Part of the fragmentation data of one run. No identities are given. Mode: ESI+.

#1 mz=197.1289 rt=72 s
mass = [120.9557, 131.9795, 134.9413, 138.9632, 140.9581, 156.9706, 158.9703, 174.9801, 175.9714, 192.9842];
y = [24, 18, 18, 78, 24, 53, 18, 100, 18, 25];

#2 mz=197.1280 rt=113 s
mass = [120.9545, 130.9697, 138.9630, 140.9581, 151.9416, 154.0731, 156.9711, 166.9537, 174.9816, 176.9791];
y = [39, 12, 70, 14, 15, 16, 60, 12, 100, 23];

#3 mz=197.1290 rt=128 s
mass = [120.9528, 134.9457, 138.9562, 140.9591, 152.9500, 154.0776, 156.9721, 158.9726, 174.9803, 176.9819];
y = [20, 12, 26, 16, 17, 12, 59, 29, 100, 30];

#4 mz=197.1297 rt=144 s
mass = [116.9745, 120.1419, 120.9531, 138.9671, 140.9568, 156.9680, 158.9697, 174.9837, 186.9355, 192.9833];
y = [11, 11, 39, 33, 20, 30, 13, 100, 15, 14];

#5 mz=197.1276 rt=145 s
mass = [120.9543, 122.9494, 138.9614, 138.9925, 139.9564, 152.9523, 156.9714, 158.9677, 174.9793, 176.9807];
y = [62, 19, 38, 14, 14, 23, 55, 26, 100, 29];

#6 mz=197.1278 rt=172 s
mass = [78.9854, 120.9526, 134.9443, 138.9613, 154.0761, 156.9686, 158.9698, 174.9748, 176.9799, 194.9910];
y = [13, 50, 13, 60, 13, 38, 13, 100, 35, 14];

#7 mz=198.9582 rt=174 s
mass = [107.0506, 116.9323, 120.9529, 138.9602, 140.9603, 156.9703, 158.9689, 174.9768, 176.9797, 194.9887];
y = [24, 16, 53, 82, 37, 70, 62, 100, 53, 21];

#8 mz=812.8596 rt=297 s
mass = [84.0835, 101.0679, 110.0720, 120.0808, 129.1022, 136.0699, 143.1149, 195.1205, 201.1241, 260.2019];
y = [20, 13, 27, 41, 100, 15, 15, 14, 15, 15];

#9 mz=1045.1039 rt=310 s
mass = [120.0832, 129.1019, 200.1404, 260.1081, 260.1982, 261.1335, 277.1214, 409.1933, 644.3218, 898.4155];
y = [45, 100, 21, 21, 28, 20, 20, 20, 21, 24];

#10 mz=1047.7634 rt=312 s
mass = [101.0728, 110.0699, 120.0790, 129.1024, 201.1230, 228.1667, 243.1398, 260.1975, 277.1269, 965.0126];
y = [29, 40, 37, 100, 35, 21, 20, 56, 24, 20];

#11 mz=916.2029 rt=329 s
mass = [84.0456, 86.0960, 101.0693, 110.0718, 120.0823, 129.1017, 130.1055, 136.0758, 214.1182, 260.1941];
y = [29, 29, 21, 36, 46, 100, 53, 26, 21, 21];

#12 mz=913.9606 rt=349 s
mass = [86.0951, 110.0737, 120.0819, 129.1016, 138.0685, 159.0910, 171.1515, 228.1679, 231.1161, 242.1842];
y = [30, 30, 52, 100, 28, 58, 27, 32, 29, 26];

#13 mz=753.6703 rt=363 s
mass = [86.0967, 129.1023, 201.1235, 213.0697, 231.0796, 244.0934, 286.1387, 359.1438, 456.1526, 474.1639];
y = [51, 100, 51, 34, 73, 39, 57, 41, 36, 48];

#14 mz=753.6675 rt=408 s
mass = [129.1019, 187.1445, 201.1239, 231.0796, 244.0937, 286.1393, 298.1016, 315.1310, 456.1557, 474.1667];
y = [100, 36, 100, 60, 63, 66, 38, 38, 37, 50];

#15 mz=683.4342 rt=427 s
mass = [253.3199, 297.2281, 360.3637, 388.8699, 389.0945, 420.8599, 454.1014, 484.5194, 494.0041, 683.4323];
y = [5, 4, 4, 4, 5, 4, 5, 4, 5, 100];

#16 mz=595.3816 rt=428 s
mass = [86.1000, 101.0753, 232.0917, 243.1264, 286.1331, 301.1501, 387.2565, 509.2674, 577.3539, 595.3804];
y = [4, 4, 4, 3, 5, 5, 3, 3, 4, 100];

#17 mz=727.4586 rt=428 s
mass = [248.1042, 388.8660, 470.8594, 480.7896, 494.9369, 505.3980, 531.7202, 575.1682, 609.7768, 727.4566];
y = [9, 11, 9, 10, 10, 9, 9, 8, 10, 100];

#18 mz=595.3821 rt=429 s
mass = [129.1009, 155.0697, 175.0906, 200.1039, 209.1015, 284.1726, 315.2340, 450.7480, 520.3260, 595.3815];
y = [4, 3, 6, 4, 4, 4, 4, 4, 4, 100];

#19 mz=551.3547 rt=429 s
mass = [129.1019, 156.0739, 203.0488, 215.1002, 360.3748, 407.8501, 457.9771, 459.2244, 487.7846, 551.3541];
y = [4, 3, 3, 6, 4, 4, 3, 3, 3, 100];

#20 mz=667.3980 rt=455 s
mass = [131.0791, 155.0698, 227.0944, 248.2138, 259.1301, 292.2351, 496.7295, 525.0393, 559.4531, 667.3992];
y = [6, 6, 7, 7, 6, 6, 7, 7, 7, 100];

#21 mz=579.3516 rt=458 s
mass = [195.0948, 278.1813, 301.1408, 343.0735, 366.2712, 373.2744, 420.8397, 493.2411, 553.7222, 579.3489];
y = [8, 8, 10, 8, 9, 8, 9, 8, 9, 100];

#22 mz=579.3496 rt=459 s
mass = [84.0810, 86.0945, 222.1338, 385.2560, 390.8442, 473.9962, 533.7894, 546.7504, 576.4135, 579.3480];
y = [9, 11, 8, 8, 9, 8, 8, 8, 12, 100];

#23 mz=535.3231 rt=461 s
mass = [121.0633, 212.9713, 243.1194, 267.1632, 268.9142, 303.1837, 306.9298, 343.2330, 357.0578, 535.3253];
y = [10, 11, 10, 12, 12, 12, 10, 14, 10, 100];

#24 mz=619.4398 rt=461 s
mass = [267.9421, 393.9700, 413.9763, 415.9770, 455.9881, 475.9962, 477.9862, 540.0052, 558.0109, 619.4440];
y = [16, 24, 17, 22, 33, 29, 46, 100, 44, 38];

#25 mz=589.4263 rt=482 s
mass = [133.1035, 139.1476, 301.0103, 304.3305, 305.2364, 319.2575, 342.9227, 410.8350, 456.7069, 589.4258];
y = [12, 10, 10, 9, 10, 13, 9, 11, 9, 100];

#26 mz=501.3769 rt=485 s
mass = [153.1057, 236.0977, 265.9594, 300.8878, 308.9536, 321.0479, 367.1851, 379.2206, 450.8289, 501.3736];
y = [6, 6, 6, 11, 7, 6, 6, 5, 5, 100];

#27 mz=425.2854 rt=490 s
mass = [151.1221, 208.9925, 273.0344, 324.3329, 327.0670, 331.2225, 342.8404, 360.8509, 386.1348, 425.2875];
y = [10, 14, 11, 14, 11, 11, 11, 13, 11, 100];

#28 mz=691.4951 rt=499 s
mass = [245.0795, 262.8722, 273.1100, 359.8698, 362.1323, 387.2060, 394.0583, 437.1901, 619.7487, 691.4946];
y = [11, 11, 11, 11, 11, 14, 13, 10, 10, 100];

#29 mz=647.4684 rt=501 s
mass = [162.9964, 196.9820, 236.9048, 310.9099, 325.2397, 519.7285, 599.3320, 599.5120, 644.0141, 647.4698];
y = [11, 9, 8, 10, 14, 9, 10, 9, 11, 100];

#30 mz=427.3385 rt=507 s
mass = [114.0908, 155.0648, 171.0139, 224.9100, 263.1043, 324.3256, 343.2100, 356.1010, 425.2919, 427.3395];
y = [10, 9, 9, 10, 10, 16, 9, 10, 10, 100];

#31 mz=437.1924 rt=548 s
mass = [184.8877, 198.0212, 200.8651, 252.7888, 270.3125, 299.1713, 393.2416, 405.2091, 435.3145, 437.1911];
y = [36, 19, 19, 20, 40, 22, 19, 21, 24, 100];

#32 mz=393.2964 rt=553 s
mass = [149.0239, 150.0262, 167.0323, 184.9048, 239.2051, 255.0599, 273.0048, 299.1300, 391.2814, 393.2988];
y = [100, 16, 8, 8, 7, 7, 7, 7, 13, 31];

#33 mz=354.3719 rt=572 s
mass = [189.0884, 193.0121, 230.1349, 255.1298, 284.2944, 284.8300, 285.2958, 309.1909, 349.1758, 354.3713];
y = [17, 9, 10, 9, 49, 10, 13, 10, 11, 100];

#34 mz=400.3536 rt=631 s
mass = [84.0792, 143.9772, 162.9981, 172.1355, 184.8898, 233.0752, 309.1779, 385.3225, 398.3376, 400.3575];
y = [11, 13, 21, 14, 11, 25, 14, 15, 13, 100];

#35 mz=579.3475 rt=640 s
mass = [175.0354, 216.9225, 242.9521, 327.2297, 343.2244, 390.6832, 413.1145, 493.2577, 576.3035, 579.3493];
y = [15, 14, 19, 18, 21, 15, 14, 15, 14, 100];

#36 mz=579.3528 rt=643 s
mass = [158.9693, 231.0547, 245.0871, 327.2234, 341.0338, 343.2271, 371.1466, 462.9996, 576.4243, 579.3518];
y = [12, 13, 13, 12, 12, 26, 15, 12, 15, 100];

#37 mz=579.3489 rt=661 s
mass = [132.9843, 162.9990, 241.1554, 326.9126, 327.2368, 345.1980, 417.3563, 535.6198, 577.4838, 579.3458];
y = [8, 7, 8, 7, 11, 8, 7, 8, 8, 100];

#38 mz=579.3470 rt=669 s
mass = [132.9912, 207.0228, 216.9646, 327.2292, 343.1805, 343.2170, 443.1375, 448.3124, 515.0709, 579.3491];
y = [10, 9, 10, 19, 16, 9, 10, 9, 11, 100];

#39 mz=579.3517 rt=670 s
mass = [120.0923, 244.0757, 274.1529, 301.0282, 327.2276, 341.2614, 343.2326, 383.0596, 577.5082, 579.3489];
y = [11, 11, 11, 11, 14, 10, 15, 11, 11, 100];

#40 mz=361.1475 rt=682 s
mass = [153.8842, 158.9639, 161.1366, 184.0169, 225.0744, 227.0232, 259.1247, 279.1989, 313.2058, 361.1469];
y = [11, 10, 9, 9, 11, 10, 11, 10, 10, 100];

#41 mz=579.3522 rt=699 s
mass = [119.1008, 177.0219, 254.1438, 259.0958, 278.2039, 328.2370, 329.2426, 343.2193, 379.1436, 579.3512];
y = [13, 14, 11, 11, 13, 12, 12, 11, 12, 100];

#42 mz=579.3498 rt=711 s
mass = [119.0812, 125.0549, 151.0708, 178.9923, 255.0589, 327.2257, 443.1576, 534.4839, 577.3710, 579.3534];
y = [12, 13, 13, 13, 12, 13, 17, 14, 20, 100];

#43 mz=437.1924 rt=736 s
mass = [184.9836, 192.9104, 202.0139, 249.8929, 255.0593, 288.1450, 305.2646, 353.1702, 435.2271, 437.1929];
y = [12, 12, 13, 12, 20, 11, 11, 12, 12, 100];

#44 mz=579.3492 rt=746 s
mass = [118.9728, 135.0763, 178.9098, 187.0085, 276.0317, 374.2352, 447.2522, 535.3572, 575.8648, 579.3505];
y = [13, 13, 10, 10, 11, 12, 10, 11, 10, 100];

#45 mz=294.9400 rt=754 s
mass = [90.9783, 115.9654, 116.9738, 117.9600, 119.9586, 126.9677, 211.9427, 229.9610, 254.2858, 255.1434];
y = [11, 100, 16, 47, 19, 16, 17, 16, 13, 13];

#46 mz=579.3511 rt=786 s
mass = [90.9743, 187.0764, 243.1133, 247.0877, 319.0206, 327.2274, 328.2292, 343.2245, 373.2274, 579.3500];
y = [15, 14, 14, 13, 14, 22, 21, 20, 15, 100];

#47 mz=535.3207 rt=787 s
mass = [113.1350, 158.9682, 170.0635, 258.0753, 261.1086, 301.2107, 344.2244, 351.2218, 533.3164, 535.3219];
y = [14, 17, 12, 12, 12, 20, 13, 14, 13, 100];

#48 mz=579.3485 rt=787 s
mass = [219.0631, 233.0891, 255.0550, 314.1744, 327.2220, 344.2304, 373.0245, 400.1147, 445.1773, 579.3487];
y = [15, 13, 26, 14, 20, 12, 13, 13, 13, 100];

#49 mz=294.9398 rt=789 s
mass = [115.9637, 116.9823, 117.9594, 119.9542, 133.9769, 135.9720, 152.9828, 156.9447, 158.9686, 229.9614];
y = [100, 9, 27, 13, 19, 18, 9, 9, 9, 15];

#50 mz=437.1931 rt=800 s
mass = [148.9597, 163.0014, 179.0960, 184.2188, 237.0026, 267.1063, 374.1968, 435.2136, 435.3247, 437.1923];
y = [12, 23, 15, 13, 11, 12, 13, 11, 12, 100];

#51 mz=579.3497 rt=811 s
mass = [140.0523, 148.9845, 193.0130, 307.0078, 314.9974, 327.2351, 373.1925, 453.2106, 466.1539, 579.3495];
y = [10, 10, 11, 10, 10, 11, 13, 9, 14, 100];

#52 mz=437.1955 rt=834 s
mass = [157.0121, 162.9976, 175.0065, 232.9835, 283.0753, 296.7423, 332.6820, 367.2084, 435.3356, 437.1933];
y = [12, 20, 14, 14, 12, 12, 14, 14, 17, 100];

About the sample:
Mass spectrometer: maXis
Run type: blank
Method: C18 reverse phase, positive ESI LC-MS/MS
Repository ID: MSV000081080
